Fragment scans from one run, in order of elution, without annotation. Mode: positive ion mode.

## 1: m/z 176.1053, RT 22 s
{93.0090, 21}
{106.8940, 24}
{108.9780, 18}
{113.0752, 22}
{114.0912, 30}
{115.0561, 19}
{116.0707, 24}
{116.9789, 20}
{120.0182, 33}
{121.0275, 14}
{125.0582, 20}
{128.9809, 24}
{129.1165, 36}
{130.0499, 16}
{130.9980, 23}
{133.0261, 15}
{138.0558, 26}
{141.0880, 20}
{154.0333, 6}
{155.0303, 21}
{157.0114, 27}
{158.0880, 25}
{158.9600, 22}
{159.0765, 92}
{161.0771, 18}
{174.0950, 30}
{176.1041, 100}

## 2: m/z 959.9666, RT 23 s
{133.0513, 59}
{189.0661, 86}
{254.0614, 61}
{276.1023, 8}
{317.0425, 56}
{457.9832, 49}
{474.1017, 73}
{476.9225, 49}
{485.0009, 34}
{487.1771, 47}
{495.9618, 64}
{497.2213, 49}
{574.7429, 100}
{596.3786, 70}
{601.9464, 44}
{628.9702, 49}
{682.8878, 66}
{698.8151, 58}
{753.7344, 53}
{806.0459, 61}
{827.9509, 75}
{843.0158, 31}
{864.6649, 51}
{922.8852, 41}
{955.0391, 25}
{958.0181, 54}

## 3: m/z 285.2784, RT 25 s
{112.0512, 44}
{113.0710, 37}
{131.1050, 44}
{135.0837, 37}
{136.9218, 36}
{146.9708, 41}
{153.9891, 46}
{163.1498, 70}
{166.0861, 33}
{167.0801, 25}
{187.0766, 33}
{192.0468, 38}
{194.9868, 50}
{197.1380, 34}
{213.1278, 38}
{225.9022, 39}
{227.0972, 41}
{235.1171, 21}
{241.0001, 35}
{243.2420, 45}
{247.2435, 50}
{257.2466, 35}
{258.2466, 33}
{260.9914, 35}
{265.2450, 49}
{268.2589, 45}
{269.1201, 42}
{285.2765, 100}

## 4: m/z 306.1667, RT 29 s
{98.0227, 31}
{100.0944, 34}
{129.0678, 87}
{130.0612, 40}
{132.1045, 90}
{133.0146, 37}
{147.0789, 100}
{147.8624, 50}
{148.0751, 34}
{157.0606, 37}
{165.1308, 40}
{167.9094, 37}
{175.0726, 70}
{182.0453, 37}
{195.1090, 31}
{211.1104, 39}
{219.0250, 37}
{219.1366, 96}
{220.9672, 33}
{228.1240, 31}
{229.1202, 32}
{233.0861, 32}
{237.1262, 36}
{244.9707, 36}
{271.1516, 34}
{288.1587, 62}
{289.1492, 34}
{306.1636, 74}

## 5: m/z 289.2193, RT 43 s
{159.1181, 35}
{160.1314, 50}
{179.0745, 51}
{212.7822, 46}
{221.8972, 22}
{223.1648, 40}
{229.1472, 57}
{232.9647, 43}
{245.0455, 61}
{249.0336, 29}
{273.2165, 100}

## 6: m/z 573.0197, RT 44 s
{227.0763, 43}
{236.0182, 47}
{362.9585, 18}
{368.9927, 32}
{413.8791, 33}
{426.8578, 39}
{470.8316, 23}
{503.8955, 20}
{509.0638, 27}
{510.8929, 25}
{526.5001, 100}
{538.6400, 10}
{539.8229, 32}
{548.3595, 11}
{550.2298, 14}
{559.1396, 20}
{559.2573, 8}

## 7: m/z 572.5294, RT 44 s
{131.0048, 21}
{260.8820, 38}
{315.9909, 31}
{326.8186, 42}
{361.1635, 30}
{369.7958, 26}
{394.0138, 44}
{402.6684, 10}
{403.1437, 23}
{413.2678, 28}
{437.9103, 39}
{442.9010, 39}
{480.7982, 36}
{482.0077, 26}
{502.8862, 43}
{510.5060, 7}
{511.1582, 30}
{515.2336, 33}
{526.5073, 100}
{527.0133, 39}

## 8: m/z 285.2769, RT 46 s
{116.1044, 62}
{142.1662, 50}
{156.0901, 73}
{185.1896, 82}
{195.0284, 59}
{195.0729, 100}
{215.2072, 80}
{225.0326, 48}
{238.2245, 84}
{244.9894, 54}
{247.2435, 75}
{264.8830, 39}
{265.2492, 50}
{266.2126, 70}
{268.1187, 68}
{269.2605, 79}
{283.1570, 70}
{283.2575, 73}

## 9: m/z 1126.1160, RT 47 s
{188.0690, 37}
{189.0744, 38}
{204.0148, 24}
{205.0987, 100}
{206.0968, 27}
{206.1237, 37}
{441.1273, 29}
{668.0701, 42}
{710.7288, 46}
{729.0859, 28}
{777.8774, 38}
{874.2184, 30}
{891.9479, 36}
{893.9044, 26}
{922.0149, 23}
{925.0029, 26}
{944.8273, 33}
{944.9557, 25}
{945.0108, 26}
{953.7855, 21}
{964.5837, 26}
{976.0332, 28}
{999.9151, 29}
{1008.5486, 45}
{1036.7789, 24}
{1080.9082, 26}
{1105.8013, 24}
{1126.1001, 23}

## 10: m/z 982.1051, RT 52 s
{432.9521, 4}
{560.2318, 3}
{670.8915, 5}
{682.8514, 12}
{724.1021, 25}
{776.3569, 37}
{787.0732, 25}
{794.3804, 15}
{819.9194, 24}
{822.0120, 24}
{823.8731, 23}
{840.1119, 21}
{865.5312, 28}
{882.3510, 29}
{883.0486, 27}
{922.0079, 100}
{922.1176, 17}
{923.0388, 48}
{923.8770, 21}
{925.0085, 7}
{927.8129, 19}
{929.8447, 18}
{943.9974, 53}
{944.9858, 27}
{949.5244, 11}

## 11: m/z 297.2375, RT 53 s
{99.0796, 32}
{116.0722, 34}
{141.0484, 32}
{148.0366, 48}
{156.0354, 37}
{156.9715, 38}
{182.0748, 37}
{208.9675, 35}
{236.0394, 28}
{237.0403, 57}
{237.1108, 18}
{239.2330, 34}
{255.1251, 41}
{255.2363, 39}
{257.2449, 100}
{258.2528, 35}
{259.0210, 29}
{263.1626, 22}
{265.0125, 11}
{268.0274, 17}
{272.1384, 56}
{277.1149, 52}
{280.2344, 40}
{281.2526, 38}
{283.1804, 31}
{295.0672, 33}
{297.2381, 32}

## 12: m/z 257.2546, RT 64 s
{111.0779, 96}
{125.0290, 90}
{137.0567, 81}
{144.0970, 17}
{145.1261, 90}
{172.9624, 81}
{177.0186, 71}
{195.0700, 92}
{195.1006, 87}
{196.9646, 81}
{199.0930, 75}
{207.8843, 90}
{215.2012, 46}
{219.2075, 81}
{221.1239, 81}
{238.7284, 17}
{238.8422, 25}
{239.1529, 92}
{239.2699, 100}
{255.1239, 83}

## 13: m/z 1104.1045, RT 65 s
{183.0989, 100}
{184.0997, 33}
{273.2080, 4}
{307.2262, 37}
{385.0000, 18}
{389.2915, 5}
{419.1057, 31}
{548.7552, 23}
{562.7354, 37}
{569.2263, 4}
{600.9114, 34}
{613.1395, 25}
{624.9734, 32}
{677.3031, 28}
{727.0445, 45}
{793.6577, 21}
{801.7289, 21}
{872.0769, 25}
{879.1257, 28}
{913.0084, 21}
{921.9957, 26}
{928.0305, 39}
{945.9459, 20}
{954.3990, 21}
{991.9504, 13}
{1017.9925, 29}
{1021.3096, 23}

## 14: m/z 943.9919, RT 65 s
{182.9109, 16}
{279.1527, 17}
{296.1347, 10}
{308.8224, 15}
{477.2657, 3}
{478.1791, 14}
{531.8532, 22}
{538.9167, 15}
{579.8733, 16}
{584.7379, 13}
{586.8765, 13}
{611.1259, 21}
{688.9229, 24}
{716.2671, 3}
{728.2364, 29}
{740.4402, 9}
{756.1728, 19}
{774.9488, 18}
{783.9049, 21}
{786.0292, 33}
{791.9713, 22}
{852.8727, 28}
{904.9328, 10}
{927.1216, 5}
{929.1102, 11}
{943.9894, 100}

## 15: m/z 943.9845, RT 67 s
{341.9417, 5}
{437.1404, 15}
{512.0947, 2}
{601.8098, 10}
{657.8884, 10}
{671.4381, 13}
{672.0519, 10}
{704.8992, 10}
{720.0273, 10}
{737.1519, 13}
{770.8165, 10}
{780.8772, 7}
{783.3260, 16}
{783.5042, 11}
{823.4563, 14}
{826.1025, 12}
{863.3665, 11}
{866.7261, 9}
{884.4686, 11}
{884.8948, 18}
{885.1138, 13}
{900.4968, 11}
{922.0210, 3}
{926.2982, 6}
{940.1958, 6}
{943.9883, 100}

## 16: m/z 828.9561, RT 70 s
{211.0007, 24}
{222.0691, 32}
{452.8784, 22}
{529.8224, 24}
{541.2249, 21}
{555.8693, 24}
{582.8294, 21}
{583.9253, 21}
{608.0603, 23}
{618.8498, 21}
{635.0490, 31}
{657.0209, 19}
{666.8257, 30}
{701.0212, 29}
{711.1053, 15}
{748.0740, 35}
{751.0816, 34}
{768.8784, 31}
{792.9802, 18}
{808.0418, 20}
{819.9081, 29}
{820.1361, 11}
{825.6965, 18}
{825.9606, 100}
{825.9822, 57}
{826.9354, 33}
{826.9811, 43}
{828.9639, 28}

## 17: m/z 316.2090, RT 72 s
{107.0875, 64}
{123.1164, 67}
{149.0652, 83}
{152.0246, 66}
{159.1157, 60}
{211.1974, 85}
{217.1297, 71}
{219.2108, 76}
{256.9627, 100}

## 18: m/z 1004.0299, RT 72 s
{292.6997, 2}
{370.9909, 19}
{423.0426, 17}
{550.7855, 16}
{591.2141, 15}
{628.7707, 18}
{695.9982, 20}
{784.7302, 10}
{787.8608, 18}
{808.7717, 12}
{922.0197, 11}
{943.9859, 100}
{944.1358, 19}
{944.8208, 19}
{944.9893, 35}
{945.0777, 16}
{945.4081, 5}
{945.9650, 18}
{949.3038, 4}
{1001.2366, 11}

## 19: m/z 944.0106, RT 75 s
{166.1115, 9}
{267.2264, 38}
{287.0614, 100}
{311.1031, 76}
{381.8785, 65}
{383.8020, 75}
{434.9499, 55}
{506.7669, 73}
{530.3669, 64}
{584.8820, 40}
{602.9521, 44}
{603.0938, 24}
{657.1476, 47}
{679.6252, 47}
{703.6837, 80}
{733.3575, 73}
{754.8322, 64}
{764.1722, 82}
{854.3549, 51}
{894.5099, 33}
{927.1271, 44}

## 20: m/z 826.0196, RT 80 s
{79.9418, 11}
{204.0542, 68}
{220.0509, 58}
{365.2364, 77}
{461.3405, 75}
{511.9589, 62}
{530.1011, 92}
{601.1647, 60}
{611.8292, 43}
{617.2311, 66}
{620.8903, 85}
{642.9914, 100}
{647.9716, 62}
{651.5072, 53}
{663.9296, 77}
{682.3723, 98}
{710.1017, 68}
{712.4529, 53}
{723.7210, 60}
{734.9697, 32}
{740.8838, 98}
{746.3431, 74}
{757.7545, 75}
{822.0053, 45}
{822.9755, 43}

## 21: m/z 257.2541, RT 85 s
{97.0654, 48}
{113.1534, 48}
{122.9639, 46}
{130.1542, 8}
{131.0069, 72}
{143.1025, 23}
{154.8889, 68}
{159.1054, 54}
{163.1496, 60}
{174.9940, 66}
{179.1036, 51}
{180.0156, 100}
{187.9212, 52}
{195.0672, 78}
{195.1367, 57}
{197.1406, 75}
{203.1853, 58}
{206.8468, 45}
{219.2075, 43}
{229.2132, 28}
{232.0207, 62}
{234.1566, 66}
{237.2210, 65}
{238.2274, 68}
{239.1479, 60}

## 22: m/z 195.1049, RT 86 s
{137.0634, 69}
{142.9764, 30}
{154.9608, 51}
{169.9734, 64}
{174.9896, 100}
{183.0185, 58}
{192.9716, 66}

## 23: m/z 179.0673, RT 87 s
{115.9843, 100}
{118.0833, 63}
{124.1229, 56}
{125.9610, 61}
{137.0986, 79}
{138.0767, 95}
{139.9562, 49}
{141.9526, 40}
{177.1011, 72}
{179.0663, 47}

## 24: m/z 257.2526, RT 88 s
{93.8920, 65}
{112.9969, 63}
{119.0737, 86}
{128.9876, 54}
{142.9431, 77}
{143.1050, 53}
{168.1750, 98}
{177.1144, 72}
{179.0717, 74}
{211.1682, 53}
{221.0322, 68}
{221.0707, 28}
{221.1565, 100}
{223.0338, 82}
{228.9994, 60}
{238.1661, 63}
{239.1468, 58}
{242.1227, 65}
{254.7628, 68}
{255.0805, 84}

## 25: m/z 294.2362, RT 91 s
{123.0478, 34}
{124.0474, 38}
{140.0386, 38}
{143.0692, 31}
{149.0529, 35}
{155.0599, 45}
{160.1322, 100}
{162.1801, 35}
{173.8612, 14}
{177.0826, 59}
{177.1700, 55}
{190.0140, 47}
{203.1570, 15}
{210.0909, 34}
{236.0730, 46}
{237.1230, 55}
{245.0952, 52}
{247.0994, 36}
{274.0820, 97}
{294.2370, 85}

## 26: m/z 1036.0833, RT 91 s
{115.0869, 57}
{255.1282, 67}
{278.8568, 53}
{322.9588, 40}
{348.8910, 47}
{429.1259, 44}
{430.9087, 64}
{460.7296, 57}
{526.5011, 48}
{526.9857, 40}
{527.5111, 47}
{528.4897, 52}
{623.9788, 34}
{677.9714, 36}
{705.7654, 41}
{798.7339, 43}
{800.1526, 42}
{888.8707, 39}
{910.2504, 36}
{919.7374, 26}
{922.0383, 32}
{923.0417, 61}
{924.0154, 50}
{943.9899, 100}
{944.9423, 20}
{945.9948, 31}
{951.7510, 30}
{1017.9226, 56}

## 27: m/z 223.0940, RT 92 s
{90.0806, 25}
{133.0444, 31}
{134.9472, 19}
{135.0073, 24}
{140.9515, 31}
{143.9633, 38}
{154.9435, 17}
{157.1186, 28}
{165.0566, 24}
{177.0191, 36}
{179.0690, 19}
{181.0933, 42}
{181.9781, 27}
{195.0117, 13}
{198.0106, 55}
{203.1769, 29}
{205.0220, 8}
{205.9549, 20}
{223.0923, 100}

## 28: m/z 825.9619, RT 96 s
{151.0323, 15}
{164.9185, 18}
{166.9900, 26}
{241.0988, 24}
{245.8934, 17}
{269.1069, 23}
{319.9226, 14}
{336.9696, 16}
{357.9031, 11}
{427.9148, 18}
{447.9198, 18}
{513.2072, 12}
{536.8951, 11}
{563.9352, 15}
{563.9677, 15}
{598.4066, 16}
{627.4435, 26}
{629.5389, 23}
{651.0455, 24}
{667.7351, 12}
{726.1058, 15}
{733.0022, 16}
{734.8406, 12}
{762.1219, 21}
{763.0507, 13}
{810.1752, 15}
{822.0058, 12}
{825.9620, 100}

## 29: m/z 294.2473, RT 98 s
{127.1005, 14}
{130.0521, 19}
{142.1259, 12}
{149.1331, 20}
{150.8783, 21}
{160.1330, 100}
{166.0863, 17}
{200.9704, 14}
{207.0331, 7}
{219.1781, 21}
{222.1105, 14}
{225.0236, 17}
{229.0477, 18}
{235.1323, 16}
{248.9926, 19}
{294.2508, 14}

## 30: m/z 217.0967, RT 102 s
{111.1156, 47}
{127.9815, 32}
{128.0851, 37}
{129.0576, 28}
{130.9978, 36}
{144.0768, 39}
{144.9799, 32}
{154.9707, 40}
{174.9414, 42}
{174.9993, 39}
{183.1019, 35}
{187.1608, 40}
{199.1266, 30}
{199.9503, 40}
{217.0993, 100}

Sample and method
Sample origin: Homo sapiens
MS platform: maXis
Method: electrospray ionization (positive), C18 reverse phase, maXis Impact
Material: skin swab
Clinical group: healthy
Extract: ethanol-water (1:1)
Data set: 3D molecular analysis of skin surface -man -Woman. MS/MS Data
